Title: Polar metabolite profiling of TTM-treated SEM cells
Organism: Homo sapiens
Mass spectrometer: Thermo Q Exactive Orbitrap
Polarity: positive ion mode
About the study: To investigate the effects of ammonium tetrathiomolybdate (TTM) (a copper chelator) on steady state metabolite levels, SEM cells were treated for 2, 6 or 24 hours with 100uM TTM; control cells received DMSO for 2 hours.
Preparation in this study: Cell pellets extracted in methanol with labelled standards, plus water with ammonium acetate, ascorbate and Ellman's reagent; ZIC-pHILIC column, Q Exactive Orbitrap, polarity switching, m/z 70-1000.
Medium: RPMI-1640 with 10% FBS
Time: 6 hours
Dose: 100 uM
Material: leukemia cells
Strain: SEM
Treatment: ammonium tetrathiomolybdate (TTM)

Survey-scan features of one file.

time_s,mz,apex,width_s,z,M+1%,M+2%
60,237.197,3.0e6,88,-,-,-
82,836.546,1.7e6,13,1,56,-
83,790.563,4.0e6,13,1,46,49
83,124.087,3.8e6,5,-,-,-
83,904.593,2.9e6,10,1,57,-
83,838.561,1.7e6,13,1,55,-
83,906.607,1.6e6,13,1,51,27
83,627.536,1.4e6,13,1,47,-
83,788.546,1.2e6,7,1,45,-
83,880.590,1.1e6,14,1,59,-
83,385.274,1.0e6,12,1,18,-
83,762.531,1.0e6,8,1,49,83
84,812.617,8.9e6,28,-,-,-
84,835.606,4.5e6,24,-,-,-
84,772.586,4.3e6,26,-,-,-
84,836.616,4.1e6,24,-,-,-
84,752.560,4.1e6,35,-,-,-
84,780.555,3.5e6,21,1,55,-
84,854.570,2.9e6,12,1,55,-
84,856.585,2.7e6,14,1,51,-
84,700.573,2.7e6,12,1,20,-
84,750.543,2.7e6,29,1,53,-
84,724.529,2.6e6,26,1,46,-
84,830.571,1.9e6,17,1,59,-
84,84.507,1.7e6,5,-,-,-
84,766.575,1.7e6,22,-,-,-
84,858.601,1.7e6,16,1,38,-
84,767.543,1.6e6,23,-,-,-
84,538.521,1.5e6,16,-,-,-
84,695.360,1.4e6,12,1,37,-
84,800.617,1.3e6,28,-,-,-
84,748.527,1.3e6,21,1,64,-
84,722.512,1.2e6,13,1,37,-
84,778.575,1.2e6,28,1,45,-
84,721.508,1.2e6,12,-,-,-
84,726.544,1.1e6,25,1,50,-
84,796.585,1.1e6,23,-,-,-
84,860.617,1.1e6,15,-,-,-
85,832.587,1.1e7,20,1,59,-
85,782.571,1.0e7,22,-,-,-
85,809.590,9.5e6,22,-,-,-
85,756.555,3.3e6,22,-,-,-
85,794.607,3.0e6,25,1,51,-
85,770.606,1.7e6,25,-,-,-
88,87.399,2.2e6,6,-,-,-
88,87.398,1.5e6,31,-,-,-
89,758.571,3.3e7,23,1,49,-
89,810.602,1.9e7,25,1,49,-
89,784.586,1.4e7,24,1,57,-
89,806.571,9.9e6,20,1,52,-
89,746.571,6.6e6,35,1,50,15
89,730.540,5.7e6,21,1,42,-
89,814.633,5.4e6,32,1,51,16
89,783.574,4.9e6,22,-,-,-
89,744.556,4.8e6,29,1,51,-
89,768.554,4.0e6,28,1,53,-
89,796.622,2.7e6,28,1,48,-
89,718.540,2.0e6,28,-,-,-
89,716.560,1.8e6,23,1,46,-
89,804.553,1.6e6,12,1,41,-
89,757.558,1.5e6,22,-,-,-
89,776.556,1.1e6,30,-,-,-
89,87.511,1.1e6,25,-,-,-
89,84.285,1.1e6,22,-,-,-
90,760.586,8.4e7,26,1,47,13
90,786.602,7.3e7,26,1,48,-
90,732.555,4.2e7,24,1,46,16
90,788.616,3.7e7,33,1,43,11
90,703.576,2.4e7,33,1,42,15
90,808.586,1.9e7,22,-,-,-
90,393.287,1.6e7,23,1,24,-
90,434.313,9.2e6,24,1,26,-
90,834.602,9.2e6,22,-,-,-
90,746.607,7.4e6,33,1,54,13
90,376.260,7.4e6,24,1,20,3
90,718.576,6.2e6,26,1,44,16
90,706.540,5.6e6,25,1,39,10
90,813.622,4.4e6,26,-,-,-
90,421.318,3.9e6,24,1,31,-
90,744.592,3.8e6,26,1,41,-
90,774.601,3.3e6,28,1,42,-
90,772.623,3.0e6,28,1,45,-
90,704.526,2.9e6,22,1,41,-
90,84.509,2.9e6,26,-,-,-
90,766.539,2.8e6,25,-,-,-
90,774.638,2.6e6,41,1,53,13
90,768.591,2.5e6,23,1,54,-
90,770.569,2.1e6,35,-,-,-
90,701.558,2.1e6,25,1,29,-
90,773.589,2.1e6,28,-,-,-
90,753.563,2.0e6,29,-,-,-
90,837.621,2.0e6,22,-,-,-
90,838.632,2.0e6,23,-,-,-
90,84.508,2.0e6,24,-,-,-
90,818.640,1.6e6,36,1,44,-
90,862.628,1.5e6,28,1,57,-
90,794.569,1.5e6,23,1,44,-
90,675.544,1.5e6,25,1,39,-
90,81.394,1.5e6,23,-,-,-
90,792.591,1.4e6,21,-,-,-
90,84.621,1.3e6,25,-,-,-
90,844.653,1.3e6,35,1,48,-
90,399.251,1.2e6,20,-,-,-
90,798.601,1.2e6,26,-,-,-
90,184.074,1.1e6,31,-,-,-
93,442.038,2.1e6,25,-,-,-
94,474.011,1.9e6,28,-,-,-
97,315.123,2.7e6,25,-,-,-
97,311.186,1.1e6,20,1,20,-
98,149.060,9.1e6,28,1,10,-
98,251.165,2.1e6,26,1,21,-
98,332.150,1.8e6,26,1,24,-
99,360.181,2.5e6,26,-,-,-
99,269.175,1.5e6,25,-,-,-
100,524.373,1.6e6,31,1,35,-
100,754.574,1.4e6,59,-,-,-
101,163.076,1.5e6,31,-,-,-
106,813.685,1.6e6,62,-,-,-
107,483.065,1.3e6,33,-,-,-
112,124.087,3.4e6,6,-,-,-
113,496.341,1.0e6,30,1,32,-
114,280.137,1.4e6,69,1,22,-
118,264.079,1.3e6,17,-,-,-
119,335.107,2.1e6,25,1,19,-
119,380.165,2.0e6,25,1,20,-
119,160.043,1.8e6,25,-,-,-
120,393.160,1.2e6,27,1,21,-
122,122.097,2.9e6,127,-,-,-
126,459.069,2.3e6,15,1,24,7
126,226.181,1.4e6,23,1,14,-
126,517.123,1.2e6,14,1,27,-
136,192.160,4.6e6,15,1,9,-
136,239.149,3.3e6,15,1,11,-
139,153.103,1.3e6,15,1,8,-
143,195.123,7.1e6,42,1,8,-
149,98.072,1.1e6,5,-,-,-
151,332.332,5.0e7,59,1,24,3
151,360.363,1.1e7,65,1,25,-
151,198.077,1.6e6,54,1,12,-
152,125.071,4.6e6,42,1,6,-
156,151.097,2.3e6,16,-,-,-
157,124.087,6.3e6,5,-,-,-
157,98.072,1.4e6,8,-,-,-
157,85.076,1.0e6,6,-,-,-
161,169.098,8.1e6,22,1,9,-
161,221.056,3.6e6,13,1,11,-
161,212.056,1.8e6,15,1,12,-
161,138.055,1.2e6,13,-,-,-
163,187.061,2.1e6,35,1,8,-
165,109.076,1.4e6,21,-,-,-
166,79.021,1.1e7,5,-,-,-
167,140.071,1.1e6,25,-,-,-
167,98.072,1.1e6,6,-,-,-
168,304.300,3.1e7,54,1,22,2
168,137.071,9.0e6,17,1,8,-
168,184.061,1.9e6,16,1,10,-
170,155.082,1.0e8,15,1,8,-
170,83.061,7.8e6,17,-,-,-
170,417.022,1.3e6,18,1,22,-
170,475.076,1.3e6,17,1,26,9
173,123.056,2.6e6,18,1,9,-
173,199.108,1.8e6,24,1,11,-
173,179.082,1.2e6,20,-,-,-
179,246.171,1.1e6,16,1,12,-
181,141.066,6.7e6,16,-,-,-
183,126.055,6.1e6,13,1,6,-
188,139.087,4.9e6,6,-,-,-
188,243.113,2.3e6,14,1,7,-
188,185.083,1.7e6,17,-,-,-
190,121.076,4.8e6,24,-,-,-
190,127.039,1.6e6,17,-,-,-
191,139.087,5.3e6,5,1,9,-
193,289.092,2.2e6,15,1,13,-
194,474.011,4.9e6,26,1,22,13
194,207.074,1.4e6,14,-,-,-
194,343.131,1.2e6,11,1,21,-
195,185.093,3.1e8,29,1,9,-
195,149.071,7.3e6,30,1,9,-
195,127.087,5.1e6,5,-,-,-
195,477.952,3.3e6,46,-,-,-
195,186.090,1.9e6,30,-,-,-
195,193.078,1.9e6,13,1,15,-
195,239.176,1.3e6,29,-,-,-
195,289.066,1.2e6,16,-,-,-
196,167.082,2.1e7,29,1,9,1
196,221.093,2.1e6,18,1,13,-
196,120.069,1.4e6,20,-,-,-
196,487.006,1.3e6,23,-,-,-
196,377.164,1.1e6,14,1,18,-
198,185.101,2.3e6,25,-,-,-
198,239.103,1.9e6,31,1,15,-
198,185.085,1.8e6,25,-,-,-
198,257.114,1.4e6,24,-,-,-
200,232.155,7.3e6,17,1,10,-
200,434.314,1.0e6,33,1,23,-
201,170.082,3.5e6,20,-,-,-
202,113.071,1.9e8,13,1,6,-
202,79.021,7.4e6,24,-,-,-
202,878.880,2.8e6,17,1,39,30
202,212.056,1.6e6,24,-,-,-
202,114.068,1.4e6,13,-,-,-
203,127.087,1.3e7,17,1,6,-
203,466.909,5.9e6,23,1,17,23
203,95.061,5.8e6,14,1,6,-
203,873.924,4.1e6,21,-,-,-
203,99.056,3.2e6,5,-,-,-
203,382.071,1.3e6,47,-,-,-
204,83.061,3.2e6,56,-,-,-
204,113.075,1.4e6,14,-,-,-
205,450.935,1.4e7,22,1,18,13
205,113.067,1.2e6,13,-,-,-
206,228.087,1.4e6,37,-,-,-
208,217.071,1.1e6,40,-,-,-
209,99.056,1.2e7,10,1,5,-
209,168.066,2.1e6,31,1,8,-
209,81.045,1.6e6,16,-,-,-
209,874.927,1.5e6,22,-,-,-
209,875.922,1.4e6,21,-,-,-
212,143.082,1.4e7,15,-,-,-
212,162.077,2.4e6,17,1,9,-
213,445.979,1.6e8,34,1,17,13
213,171.077,3.0e7,16,1,8,1
213,410.942,2.6e6,33,1,16,-
218,335.107,1.3e6,36,1,26,11
219,99.056,4.2e6,11,-,-,-
219,153.066,2.1e6,62,1,10,-
224,114.075,2.7e6,22,-,-,-
225,124.087,4.0e6,5,-,-,-
225,257.077,1.6e6,46,-,-,-
229,138.055,3.0e6,16,1,7,-
229,213.088,1.2e6,62,-,-,-
233,157.098,8.3e6,20,1,9,-
233,156.066,3.9e6,41,-,-,-
233,99.056,2.9e6,8,-,-,-
236,174.077,4.5e6,22,1,8,-
239,215.103,1.1e7,30,-,-,-
240,143.076,1.5e6,11,-,-,-
242,125.071,1.1e7,21,1,6,-
242,107.061,2.2e6,17,1,7,-
242,216.106,1.1e6,26,-,-,-
243,143.082,2.0e8,16,1,0,-
243,144.085,1.3e7,17,1,3,-
244,491.985,1.0e6,125,-,-,-
249,251.103,1.9e6,22,1,13,-
249,287.124,1.9e6,33,1,17,-
249,218.139,1.7e6,18,1,11,-
251,124.087,6.2e6,5,-,-,-
251,173.093,5.7e6,18,1,9,-
255,186.077,9.7e6,18,1,9,-
255,114.067,3.3e6,14,1,5,-
255,117.085,3.0e6,10,1,5,-
256,111.056,3.7e6,8,1,8,-
256,79.021,2.0e6,46,-,-,-
258,129.066,1.5e7,15,1,5,-
260,220.118,5.9e6,49,-,-,-
262,162.077,2.2e6,18,1,7,-
262,157.061,1.2e6,22,-,-,-
266,129.105,3.7e6,6,-,-,-
266,120.081,3.6e6,6,-,-,-
266,245.114,1.5e6,87,-,-,-
268,201.088,4.8e7,47,1,9,-
268,165.066,2.4e6,21,-,-,-
268,269.114,2.4e6,48,-,-,-
268,187.108,1.4e6,44,1,11,-
274,809.980,2.2e7,55,-,-,-
274,120.081,7.0e6,13,1,9,-
274,378.970,1.8e6,53,-,-,-
275,176.114,1.6e7,34,-,-,-
275,166.087,1.0e7,36,1,11,-
275,175.111,1.4e6,34,-,-,-
276,129.105,8.1e6,10,-,-,-
283,144.983,1.5e6,31,-,-,-
286,414.007,1.4e8,61,1,17,-
286,810.983,7.5e6,54,1,62,21
287,83.061,1.4e6,12,-,-,-
288,413.978,1.1e6,60,-,-,-
289,416.002,1.1e7,60,1,16,-
289,183.077,6.7e6,28,1,9,-
293,129.105,6.1e6,8,-,-,-
293,256.093,2.4e6,46,1,12,-
293,353.117,1.8e6,8,1,21,-
294,120.081,4.9e6,16,-,-,-
294,227.103,4.6e6,9,1,11,-
294,197.093,4.4e6,10,1,11,-
294,258.098,1.5e6,13,1,11,-
294,398.978,1.4e6,10,-,-,-
294,243.098,1.3e6,20,1,13,-
294,275.077,1.3e6,11,1,14,-
294,241.082,1.2e6,10,-,-,-
294,184.061,1.2e6,17,-,-,-
295,294.155,3.4e6,13,1,14,-
295,127.051,1.1e6,13,-,-,-
297,113.071,1.5e7,58,1,6,-
297,274.093,1.3e6,20,-,-,-
297,276.145,1.2e6,14,-,-,-
298,137.071,3.4e6,29,-,-,-
298,127.087,1.3e6,58,-,-,-
299,173.093,1.6e8,20,1,8,1
299,214.072,1.9e6,43,-,-,-
299,174.090,1.2e6,18,-,-,-
303,130.050,1.2e6,24,-,-,-
304,216.087,2.1e6,47,-,-,-
305,111.056,2.1e7,20,1,7,-
305,155.082,1.2e7,32,1,8,-
305,171.077,8.1e6,40,-,-,-
305,112.040,1.8e6,26,-,-,-
305,188.092,1.6e6,28,1,9,-
305,230.067,1.2e6,26,-,-,-
305,175.072,1.2e6,23,-,-,-
305,134.082,1.2e6,23,-,-,-
306,104.071,3.4e6,10,1,6,-
310,132.102,4.2e7,17,1,6,-
310,139.120,2.4e7,13,-,-,-
310,445.979,1.6e7,39,1,17,13
310,86.097,1.1e7,18,-,-,-
310,104.071,3.7e6,16,-,-,-
310,130.159,1.7e6,39,1,9,-
310,138.116,1.1e6,17,-,-,-
311,187.072,2.0e6,46,-,-,-
311,230.114,1.9e6,18,1,11,-
311,215.056,1.8e6,22,1,11,-
311,450.935,1.6e6,25,1,19,21
311,239.140,1.1e6,81,-,-,-
314,159.077,3.5e7,17,1,7,1
314,141.066,3.7e6,22,1,9,-
316,157.098,1.1e6,46,-,-,-
317,83.061,2.3e6,272,-,-,-
317,158.118,1.2e6,45,-,-,-
318,204.124,1.7e7,20,1,9,-
318,206.103,3.3e6,25,1,8,-
319,86.060,1.9e6,31,-,-,-
319,225.088,1.4e6,23,1,11,-
320,232.082,2.1e6,39,-,-,-
320,153.066,1.0e6,51,-,-,-
321,250.093,1.6e6,21,1,11,-
322,284.077,1.2e6,21,1,14,-
325,186.077,8.0e6,24,1,9,-
325,176.092,1.2e6,26,-,-,-
327,192.087,2.1e7,32,1,8,-
327,143.082,1.7e7,75,-,-,-
327,106.087,1.2e6,16,-,-,-
328,217.119,1.3e6,24,1,11,-
329,102.055,3.0e6,7,-,-,-
335,139.120,2.1e7,30,-,-,-
337,118.087,1.0e8,18,1,0,-
337,119.090,5.8e6,16,1,2,-
337,92.111,4.3e6,22,-,-,-
337,176.140,1.8e6,18,1,10,-
339,231.098,1.1e7,24,-,-,-
339,217.083,2.8e6,18,1,9,-
343,102.055,2.3e7,9,-,-,-
344,124.087,4.3e6,5,-,-,-
350,133.072,7.5e6,13,1,3,-
350,299.124,2.6e6,25,1,15,-
350,90.067,1.2e6,15,-,-,-
351,317.135,1.2e6,25,1,14,-
354,209.093,1.1e6,18,-,-,-
355,150.059,3.8e6,25,1,6,5
355,138.049,3.5e6,24,-,-,-
355,275.124,2.9e6,30,-,-,-
355,548.012,2.5e6,23,1,24,12
355,90.055,1.7e6,37,-,-,-
356,102.055,5.2e7,7,-,-,-
356,205.098,1.7e6,25,-,-,-
358,156.073,1.0e7,25,-,-,-
358,221.114,2.5e6,31,1,9,-
359,121.069,2.6e6,23,-,-,-
359,188.071,2.4e6,23,-,-,-
359,138.077,1.5e6,39,-,-,-
359,72.045,1.4e6,44,-,-,-
362,203.103,7.6e7,20,1,9,1
365,121.069,2.5e6,23,-,-,-
367,516.040,1.3e6,44,1,23,-
369,120.066,5.5e7,48,-,-,-
369,119.082,2.3e6,43,-,-,-
370,102.055,7.2e7,35,1,4,-
370,84.045,2.0e6,44,-,-,-
371,222.098,1.8e7,22,1,9,-
375,159.077,4.4e7,20,1,7,1
378,141.066,3.3e7,18,1,7,-
379,123.056,3.3e6,18,-,-,-
379,418.963,2.8e6,92,1,17,-
379,814.936,2.7e6,98,-,-,-
385,276.108,1.7e6,39,-,-,-
386,234.078,1.1e6,33,-,-,-
392,205.105,2.6e6,17,1,6,-
392,145.072,1.6e6,17,-,-,-
392,133.072,1.2e6,16,-,-,-
393,227.087,1.7e6,17,-,-,-
393,280.139,1.3e6,18,1,12,-
394,198.077,1.7e6,18,1,9,-
395,226.072,2.8e6,15,1,12,-
397,260.077,9.4e6,13,1,11,2
397,230.067,1.7e6,18,1,10,-
397,286.093,1.3e6,16,1,18,-
399,154.050,1.9e7,13,1,8,-
399,149.071,3.2e6,12,-,-,-
399,126.055,2.4e6,12,1,6,-
399,203.140,1.0e6,17,-,-,-
400,122.024,1.2e6,13,-,-,-
